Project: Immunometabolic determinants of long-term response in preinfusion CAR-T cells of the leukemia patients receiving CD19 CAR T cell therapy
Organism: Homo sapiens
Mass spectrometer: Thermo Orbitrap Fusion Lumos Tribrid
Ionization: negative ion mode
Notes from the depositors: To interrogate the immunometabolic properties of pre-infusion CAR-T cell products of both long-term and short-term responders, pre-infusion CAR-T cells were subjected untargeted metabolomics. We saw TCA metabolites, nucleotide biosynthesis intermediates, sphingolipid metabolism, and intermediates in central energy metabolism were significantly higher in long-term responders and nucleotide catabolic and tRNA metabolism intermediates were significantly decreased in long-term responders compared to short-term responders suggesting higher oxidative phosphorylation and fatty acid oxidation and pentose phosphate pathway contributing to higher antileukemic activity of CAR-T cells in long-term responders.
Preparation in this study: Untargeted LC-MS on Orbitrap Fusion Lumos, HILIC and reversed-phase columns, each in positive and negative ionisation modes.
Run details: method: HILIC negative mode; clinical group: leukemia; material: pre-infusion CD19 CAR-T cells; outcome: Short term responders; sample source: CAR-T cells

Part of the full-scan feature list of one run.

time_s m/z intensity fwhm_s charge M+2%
53 271.2274 3.0e4 4 - -
54 194.9062 3.1e5 2 - -
54 136.8917 1.3e5 3 - -
54 118.0047 7.0e4 24 - -
54 178.2940 6.0e4 3 - -
54 214.8795 5.1e4 44 - -
54 211.1340 5.0e4 6 - -
54 302.0549 4.4e4 3 - -
54 127.0037 4.0e4 11 - -
54 224.0280 3.0e5 2 - -
54 241.0563 2.4e5 4 - -
54 225.0252 2.3e5 3 - -
54 301.1662 1.0e5 2 - -
54 371.0656 1.0e5 2 - -
54 241.1079 4.5e4 52 - -
54 142.0411 3.1e4 39 - -
55 154.9474 2.9e5 5 - -
55 232.9789 1.4e5 3 - -
55 173.9577 1.4e5 5 - -
55 174.9549 1.1e5 4 - -
55 353.2158 7.2e4 7 - -
55 341.9849 5.5e4 2 - -
55 162.9827 4.2e4 7 - -
55 261.1262 2.5e5 6 2 -
55 526.2606 1.5e5 3 - -
55 389.3424 1.3e5 3 - -
55 202.0272 1.3e5 3 - -
55 400.3064 1.1e5 5 - -
55 415.3065 7.1e4 2 - -
55 403.3062 6.7e4 3 - -
55 147.0119 5.7e4 5 - -
55 187.0607 4.3e4 5 - -
56 80.9744 3.2e5 6 - -
56 361.3114 3.2e5 3 1 -
56 391.3583 2.1e5 5 1 -
56 385.3115 1.7e5 4 - -
56 103.9568 1.0e5 3 - -
56 199.0081 1.0e5 10 - -
56 387.3270 9.6e4 4 - -
56 213.0148 8.2e4 5 - -
